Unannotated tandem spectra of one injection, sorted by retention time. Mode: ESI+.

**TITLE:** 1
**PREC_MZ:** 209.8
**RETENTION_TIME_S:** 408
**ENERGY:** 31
peak	mz	RA
1	139.1	5
2	163.1	8
3	164.0	6
4	167.2	4
5	178.0	100

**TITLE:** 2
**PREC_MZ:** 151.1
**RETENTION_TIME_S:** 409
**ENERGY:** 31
peak	mz	RA
1	93.2	9
2	107.1	100
3	109.1	20
4	122.1	6
5	123.1	33
6	131.4	6
7	132.0	54
8	133.0	70

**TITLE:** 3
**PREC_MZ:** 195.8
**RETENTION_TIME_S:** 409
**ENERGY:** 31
peak	mz	RA
1	163.9	100
2	177.1	4
3	178.0	6

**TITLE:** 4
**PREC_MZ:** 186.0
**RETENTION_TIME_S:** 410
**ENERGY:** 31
peak	mz	RA
1	95.1	10
2	104.2	10
3	110.1	50
4	120.1	12
5	123.1	19
6	139.1	16
7	142.9	21
8	149.1	8
9	151.1	12
10	157.0	20
11	167.1	81
12	168.2	40
13	169.0	79
14	170.0	100

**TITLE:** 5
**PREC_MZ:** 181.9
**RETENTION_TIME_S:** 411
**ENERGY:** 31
peak	mz	RA
1	133.2	49
2	134.1	100
3	135.1	45
4	136.1	7
5	149.0	29
6	154.0	7
7	163.1	11
8	164.0	18

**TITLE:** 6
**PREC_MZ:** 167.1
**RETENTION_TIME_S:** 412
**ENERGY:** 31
peak	mz	RA
1	107.2	13
2	120.1	74
3	121.1	68
4	123.1	18
5	124.2	7
6	125.1	12
7	131.1	7
8	135.0	61
9	138.1	16
10	139.2	30
11	140.1	7
12	148.2	15
13	149.1	100
14	150.1	21

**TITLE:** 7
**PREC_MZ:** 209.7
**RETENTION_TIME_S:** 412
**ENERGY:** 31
peak	mz	RA
1	139.1	9
2	163.0	20
3	164.0	6
4	167.2	7
5	177.9	100
6	191.2	5
7	192.1	6

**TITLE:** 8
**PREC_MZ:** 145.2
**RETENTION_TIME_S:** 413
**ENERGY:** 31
peak	mz	RA
1	85.1	16
2	99.1	26
3	102.1	8
4	127.0	100

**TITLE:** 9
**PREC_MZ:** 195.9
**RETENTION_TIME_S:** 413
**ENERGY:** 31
peak	mz	RA
1	151.1	6
2	163.9	100
3	166.9	5
4	177.1	8
5	178.0	13

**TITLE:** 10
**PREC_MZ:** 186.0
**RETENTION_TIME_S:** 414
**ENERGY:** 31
peak	mz	RA
1	95.1	10
2	104.1	10
3	110.1	46
4	120.1	12
5	123.2	22
6	139.1	19
7	140.1	10
8	142.9	21
9	151.1	12
10	157.1	19
11	167.1	89
12	168.3	49
13	169.1	82
14	170.0	100

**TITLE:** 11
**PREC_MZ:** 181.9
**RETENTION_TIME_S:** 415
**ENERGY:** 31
peak	mz	RA
1	133.1	45
2	134.2	100
3	135.1	42
4	136.2	6
5	149.0	14
6	154.0	5
7	163.1	11
8	164.0	24

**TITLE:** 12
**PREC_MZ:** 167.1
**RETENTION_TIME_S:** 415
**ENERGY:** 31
peak	mz	RA
1	105.1	7
2	107.2	14
3	109.2	10
4	120.1	70
5	121.1	79
6	123.1	21
7	124.1	7
8	125.2	14
9	135.0	35
10	138.1	19
11	139.2	44
12	148.2	15
13	149.0	100
14	150.1	22

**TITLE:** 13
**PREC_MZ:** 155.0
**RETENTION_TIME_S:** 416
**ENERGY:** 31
peak	mz	RA
1	93.1	21
2	95.2	15
3	99.1	5
4	109.1	31
5	110.1	11
6	111.1	7
7	121.2	5
8	122.1	27
9	123.0	30
10	126.1	10
11	127.1	12
12	136.0	20
13	137.0	100
14	138.1	7

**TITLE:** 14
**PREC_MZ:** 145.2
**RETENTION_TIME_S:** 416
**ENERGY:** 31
peak	mz	RA
1	85.1	18
2	98.3	4
3	99.1	28
4	102.0	8
5	127.0	100

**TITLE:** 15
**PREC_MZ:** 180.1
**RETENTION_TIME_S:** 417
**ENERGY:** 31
peak	mz	RA
1	132.4	15
2	133.1	100
3	134.1	84
4	135.2	18
5	137.1	5
6	146.9	24
7	148.0	8
8	150.1	6
9	151.0	77
10	152.1	32
11	161.0	22
12	162.0	62
13	163.1	74

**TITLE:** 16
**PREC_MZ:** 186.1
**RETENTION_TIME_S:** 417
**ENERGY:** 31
peak	mz	RA
1	95.0	10
2	104.1	11
3	110.1	39
4	120.1	12
5	123.2	22
6	139.2	13
7	140.1	8
8	143.0	16
9	151.0	14
10	157.0	17
11	167.1	70
12	168.3	40
13	169.0	97
14	170.1	100

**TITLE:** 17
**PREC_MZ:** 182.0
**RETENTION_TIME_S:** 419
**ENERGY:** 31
peak	mz	RA
1	133.1	53
2	134.1	100
3	135.1	45
4	136.1	6
5	149.0	5
6	154.0	7
7	163.2	15
8	164.0	36

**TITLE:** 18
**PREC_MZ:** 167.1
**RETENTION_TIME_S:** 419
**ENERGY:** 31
peak	mz	RA
1	105.1	6
2	107.0	19
3	120.1	79
4	121.1	71
5	122.3	8
6	123.1	23
7	124.1	7
8	125.2	13
9	135.0	16
10	138.2	20
11	139.1	36
12	148.0	13
13	149.0	100
14	150.1	19

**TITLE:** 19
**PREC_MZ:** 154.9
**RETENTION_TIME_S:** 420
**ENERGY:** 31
peak	mz	RA
1	93.2	22
2	95.1	15
3	108.1	7
4	109.1	42
5	110.1	12
6	111.1	7
7	113.1	10
8	121.1	7
9	122.1	34
10	123.1	12
11	126.1	10
12	127.1	13
13	136.0	57
14	137.0	100

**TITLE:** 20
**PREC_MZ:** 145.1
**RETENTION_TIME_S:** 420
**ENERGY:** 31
peak	mz	RA
1	85.1	18
2	99.1	28
3	102.0	9
4	126.2	6
5	127.0	100

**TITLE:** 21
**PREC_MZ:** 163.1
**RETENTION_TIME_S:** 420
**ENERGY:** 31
peak	mz	RA
1	89.1	29
2	101.1	8
3	107.1	100
4	117.1	18
5	118.0	7
6	119.0	21
7	131.2	6
8	132.0	28
9	133.9	18
10	135.0	7
11	144.0	10
12	145.1	29
13	146.0	28

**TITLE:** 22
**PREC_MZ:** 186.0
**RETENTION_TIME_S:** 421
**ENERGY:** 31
peak	mz	RA
1	95.1	9
2	104.2	10
3	110.1	39
4	120.0	11
5	123.1	18
6	139.2	15
7	140.1	7
8	142.9	20
9	151.0	12
10	157.1	17
11	167.1	73
12	168.2	37
13	169.0	72
14	170.0	100

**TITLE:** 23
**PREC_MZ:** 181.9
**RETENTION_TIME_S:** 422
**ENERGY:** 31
peak	mz	RA
1	133.1	50
2	134.1	100
3	135.1	46
4	136.2	6
5	149.0	4
6	154.1	5
7	163.3	17
8	164.0	43

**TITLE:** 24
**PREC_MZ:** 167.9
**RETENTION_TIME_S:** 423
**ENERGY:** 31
peak	mz	RA
1	105.2	4
2	107.1	8
3	121.1	26
4	122.1	11
5	123.1	10
6	125.1	11
7	126.2	5
8	139.1	23
9	140.1	22
10	149.0	43
11	150.0	100
12	151.1	13

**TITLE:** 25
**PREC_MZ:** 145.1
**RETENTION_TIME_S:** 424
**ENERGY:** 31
peak	mz	RA
1	85.1	19
2	99.1	25
3	102.0	12
4	127.0	100

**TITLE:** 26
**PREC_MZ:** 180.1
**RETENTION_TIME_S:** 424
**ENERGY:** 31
peak	mz	RA
1	105.1	5
2	132.1	8
3	133.1	100
4	134.1	93
5	135.1	30
6	137.1	5
7	145.2	5
8	147.1	8
9	150.9	61
10	152.1	35
11	161.2	32
12	162.0	79
13	163.1	98
14	180.0	4

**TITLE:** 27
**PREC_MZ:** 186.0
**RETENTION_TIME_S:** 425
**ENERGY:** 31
peak	mz	RA
1	95.1	11
2	104.1	9
3	110.1	36
4	120.0	12
5	123.1	20
6	139.2	14
7	140.2	7
8	143.0	16
9	151.1	10
10	157.0	12
11	167.1	65
12	168.2	33
13	169.1	76
14	170.0	100

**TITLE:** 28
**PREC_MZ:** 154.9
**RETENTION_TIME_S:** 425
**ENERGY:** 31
peak	mz	RA
1	93.2	22
2	95.1	13
3	97.2	6
4	108.1	7
5	109.1	43
6	110.1	13
7	113.1	8
8	121.2	7
9	122.1	30
10	123.1	8
11	126.1	10
12	127.1	11
13	136.0	100
14	137.1	100

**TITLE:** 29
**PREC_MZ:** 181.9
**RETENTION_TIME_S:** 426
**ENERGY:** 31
peak	mz	RA
1	133.2	47
2	134.1	100
3	135.1	40
4	136.2	5
5	154.1	6
6	163.3	19
7	164.0	53

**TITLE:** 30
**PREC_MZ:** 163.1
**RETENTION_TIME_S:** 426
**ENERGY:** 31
peak	mz	RA
1	89.0	28
2	100.9	8
3	107.1	100
4	117.0	17
5	119.0	19
6	132.0	13
7	134.0	6
8	135.1	6
9	144.0	12
10	145.1	27
11	146.0	31

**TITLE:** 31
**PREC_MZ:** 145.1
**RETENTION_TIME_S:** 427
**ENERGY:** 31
peak	mz	RA
1	85.1	20
2	98.3	5
3	99.1	27
4	102.0	11
5	126.0	4
6	127.0	100

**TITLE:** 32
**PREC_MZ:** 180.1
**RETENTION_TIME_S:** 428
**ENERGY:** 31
peak	mz	RA
1	105.2	5
2	123.1	5
3	132.1	11
4	133.1	93
5	134.1	95
6	135.2	26
7	145.0	5
8	147.0	9
9	148.0	5
10	151.0	51
11	152.0	23
12	161.2	25
13	162.0	80
14	163.1	100

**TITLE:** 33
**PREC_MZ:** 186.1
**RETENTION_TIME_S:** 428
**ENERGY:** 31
peak	mz	RA
1	95.1	10
2	104.2	9
3	110.1	30
4	120.0	14
5	123.2	16
6	139.1	12
7	140.1	6
8	143.0	14
9	151.1	10
10	157.1	14
11	167.1	61
12	168.3	30
13	169.0	73
14	170.1	100

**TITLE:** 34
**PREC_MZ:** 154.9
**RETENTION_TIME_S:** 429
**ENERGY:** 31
peak	mz	RA
1	93.1	21
2	95.2	12
3	108.1	7
4	109.1	42
5	110.2	12
6	111.1	8
7	113.2	7
8	122.1	29
9	123.0	6
10	126.1	12
11	127.1	12
12	135.9	86
13	137.1	100
14	138.1	7

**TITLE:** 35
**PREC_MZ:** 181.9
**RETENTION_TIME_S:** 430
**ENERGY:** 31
peak	mz	RA
1	133.2	45
2	134.1	100
3	135.1	39
4	136.2	5
5	154.2	6
6	163.3	19
7	164.0	51

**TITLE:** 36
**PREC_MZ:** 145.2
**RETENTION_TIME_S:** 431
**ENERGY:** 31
peak	mz	RA
1	85.1	23
2	98.3	4
3	99.1	26
4	102.0	11
5	126.2	5
6	127.0	100

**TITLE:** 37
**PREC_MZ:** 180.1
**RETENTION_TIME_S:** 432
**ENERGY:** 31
peak	mz	RA
1	105.1	6
2	123.2	4
3	132.2	8
4	133.1	78
5	134.1	69
6	135.2	21
7	147.0	8
8	151.0	60
9	152.1	22
10	161.2	28
11	162.0	71
12	163.0	100

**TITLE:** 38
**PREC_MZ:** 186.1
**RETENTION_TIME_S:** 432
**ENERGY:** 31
peak	mz	RA
1	77.1	5
2	95.1	8
3	104.1	10
4	110.1	25
5	120.1	9
6	123.1	16
7	139.1	13
8	143.0	19
9	151.1	9
10	157.1	11
11	167.1	50
12	168.2	29
13	169.0	63
14	170.0	100

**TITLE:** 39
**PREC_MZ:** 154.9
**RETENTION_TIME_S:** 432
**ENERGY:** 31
peak	mz	RA
1	93.2	19
2	95.2	11
3	108.0	7
4	109.1	43
5	110.2	13
6	111.2	6
7	113.1	9
8	122.1	31
9	123.1	5
10	126.2	10
11	127.1	11
12	136.0	64
13	137.0	100
14	138.1	6

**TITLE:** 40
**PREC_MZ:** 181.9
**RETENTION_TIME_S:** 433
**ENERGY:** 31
peak	mz	RA
1	133.1	46
2	134.2	100
3	135.1	42
4	136.1	6
5	154.1	6
6	163.3	21
7	164.0	64

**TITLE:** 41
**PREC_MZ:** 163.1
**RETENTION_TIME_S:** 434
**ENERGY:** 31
peak	mz	RA
1	89.1	25
2	101.2	5
3	107.1	100
4	117.1	15
5	119.0	15
6	132.1	9
7	134.1	5
8	135.1	7
9	144.0	12
10	145.1	27
11	146.0	35
12	147.1	5

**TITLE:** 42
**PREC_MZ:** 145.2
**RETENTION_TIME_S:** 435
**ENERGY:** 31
peak	mz	RA
1	85.2	25
2	98.2	4
3	99.1	28
4	102.0	12
5	126.2	6
6	127.1	100

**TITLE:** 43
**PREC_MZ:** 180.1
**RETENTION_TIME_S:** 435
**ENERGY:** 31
peak	mz	RA
1	105.1	7
2	119.2	4
3	132.2	9
4	133.1	82
5	134.1	70
6	135.1	20
7	137.1	6
8	147.0	8
9	151.0	59
10	152.1	32
11	161.2	32
12	162.0	79
13	163.1	100

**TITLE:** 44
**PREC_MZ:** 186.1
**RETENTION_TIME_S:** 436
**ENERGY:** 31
peak	mz	RA
1	95.1	9
2	104.1	10
3	110.1	26
4	120.1	14
5	123.1	17
6	139.1	11
7	140.2	6
8	143.0	17
9	151.1	11
10	157.1	11
11	167.1	46
12	168.3	28
13	169.0	62
14	170.1	100

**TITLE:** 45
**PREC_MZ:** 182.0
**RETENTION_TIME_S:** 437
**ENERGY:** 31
peak	mz	RA
1	133.1	44
2	134.1	100
3	135.1	41
4	136.1	5
5	154.2	4
6	163.3	20
7	163.9	58

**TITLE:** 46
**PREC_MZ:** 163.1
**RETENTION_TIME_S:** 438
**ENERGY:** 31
peak	mz	RA
1	89.2	29
2	100.9	7
3	105.1	5
4	107.0	100
5	117.0	21
6	119.0	19
7	132.1	7
8	134.0	5
9	135.1	10
10	136.0	7
11	144.0	7
12	145.1	33
13	146.0	47
14	147.1	6

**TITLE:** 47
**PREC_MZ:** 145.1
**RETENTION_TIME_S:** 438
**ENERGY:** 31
peak	mz	RA
1	85.1	27
2	99.1	26
3	102.0	12
4	126.2	7
5	127.0	100

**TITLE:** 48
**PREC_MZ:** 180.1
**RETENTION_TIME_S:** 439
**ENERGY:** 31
peak	mz	RA
1	105.1	5
2	123.1	5
3	132.3	8
4	133.1	83
5	134.1	80
6	135.1	22
7	147.0	8
8	150.3	5
9	151.0	47
10	152.0	27
11	161.0	20
12	162.0	82
13	163.1	100
14	180.0	4

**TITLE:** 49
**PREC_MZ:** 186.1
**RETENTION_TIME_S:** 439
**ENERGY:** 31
peak	mz	RA
1	77.1	7
2	95.0	9
3	104.1	12
4	110.2	30
5	120.0	13
6	123.2	19
7	139.1	11
8	142.9	18
9	151.1	13
10	157.1	12
11	167.1	62
12	168.2	34
13	169.1	87
14	170.0	100

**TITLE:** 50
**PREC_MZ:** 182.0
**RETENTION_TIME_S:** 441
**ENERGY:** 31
peak	mz	RA
1	133.2	47
2	134.1	100
3	135.1	45
4	136.1	6
5	154.1	5
6	163.3	21
7	163.9	49

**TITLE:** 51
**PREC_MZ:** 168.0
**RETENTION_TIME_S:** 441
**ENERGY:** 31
peak	mz	RA
1	105.1	5
2	107.1	11
3	109.1	6
4	121.2	34
5	122.1	14
6	123.1	17
7	124.3	6
8	125.2	16
9	126.1	6
10	139.1	33
11	140.2	27
12	149.1	63
13	150.0	100
14	151.1	19

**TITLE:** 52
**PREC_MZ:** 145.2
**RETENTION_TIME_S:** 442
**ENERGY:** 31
peak	mz	RA
1	85.1	33
2	99.1	27
3	102.0	10
4	126.2	6
5	127.1	100

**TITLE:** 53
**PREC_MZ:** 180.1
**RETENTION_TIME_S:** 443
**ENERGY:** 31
peak	mz	RA
1	132.0	9
2	133.1	76
3	134.1	87
4	135.1	23
5	145.1	5
6	146.9	7
7	151.0	40
8	152.1	20
9	161.0	16
10	162.0	68
11	163.1	100

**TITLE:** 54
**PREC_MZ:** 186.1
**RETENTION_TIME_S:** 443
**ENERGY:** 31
peak	mz	RA
1	77.0	7
2	95.1	10
3	104.0	9
4	110.1	25
5	120.0	15
6	123.2	19
7	139.1	11
8	142.9	19
9	151.1	11
10	157.1	11
11	167.1	51
12	168.2	31
13	169.1	83
14	170.0	100

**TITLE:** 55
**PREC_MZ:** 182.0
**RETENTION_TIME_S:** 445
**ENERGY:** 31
peak	mz	RA
1	133.1	43
2	134.1	100
3	135.1	44
4	136.1	8
5	149.1	4
6	154.2	6
7	163.2	15
8	164.0	35

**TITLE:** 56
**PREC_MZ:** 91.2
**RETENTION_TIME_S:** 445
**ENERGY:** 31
peak	mz	RA
1	72.2	6
2	73.2	100

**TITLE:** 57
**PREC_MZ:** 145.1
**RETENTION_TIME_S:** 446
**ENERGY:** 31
peak	mz	RA
1	85.1	43
2	99.1	28
3	102.0	7
4	126.2	7
5	127.1	100

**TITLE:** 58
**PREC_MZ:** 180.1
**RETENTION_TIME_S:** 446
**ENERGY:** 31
peak	mz	RA
1	105.2	6
2	132.4	12
3	133.1	76
4	134.1	86
5	135.0	24
6	137.1	4
7	147.0	17
8	148.0	5
9	150.3	6
10	151.0	42
11	152.1	28
12	161.1	20
13	162.0	60
14	163.1	100

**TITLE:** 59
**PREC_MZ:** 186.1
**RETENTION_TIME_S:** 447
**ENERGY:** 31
peak	mz	RA
1	77.1	7
2	95.0	8
3	104.0	9
4	110.1	34
5	120.1	12
6	123.2	16
7	139.1	12
8	142.9	17
9	151.2	11
10	157.1	14
11	167.1	67
12	168.2	33
13	169.0	73
14	170.1	100

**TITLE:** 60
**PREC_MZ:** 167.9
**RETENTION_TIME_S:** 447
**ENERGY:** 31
peak	mz	RA
1	95.2	5
2	107.0	13
3	109.2	5
4	121.1	32
5	122.2	9
6	123.1	14
7	124.1	6
8	125.1	13
9	135.1	10
10	139.1	26
11	140.2	18
12	149.0	58
13	150.0	100
14	151.2	19

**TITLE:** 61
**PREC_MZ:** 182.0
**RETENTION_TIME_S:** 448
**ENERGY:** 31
peak	mz	RA
1	105.2	4
2	133.1	45
3	134.1	100
4	135.1	43
5	136.1	6
6	153.1	4
7	154.1	6
8	162.1	4
9	163.2	14
10	164.0	31
11	165.0	4

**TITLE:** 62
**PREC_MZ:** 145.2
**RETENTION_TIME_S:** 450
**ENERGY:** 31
peak	mz	RA
1	85.1	46
2	99.1	23
3	102.0	6
4	126.2	4
5	127.1	100

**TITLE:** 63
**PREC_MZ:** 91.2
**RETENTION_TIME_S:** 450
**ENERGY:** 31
peak	mz	RA
1	73.1	100

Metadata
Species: Rattus norvegicus
Acquired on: Thermo Q Exactive Orbitrap
Study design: Study of cerebral metabolite pools in rat brain after acute cocaine injection and after withdrawal following repeated cocaine, compared with controls.
Method: positive mode, reversed phase C18-PFP
Material: brain tissue
This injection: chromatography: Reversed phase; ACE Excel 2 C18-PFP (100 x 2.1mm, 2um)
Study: Cocaine administration and withdrawal
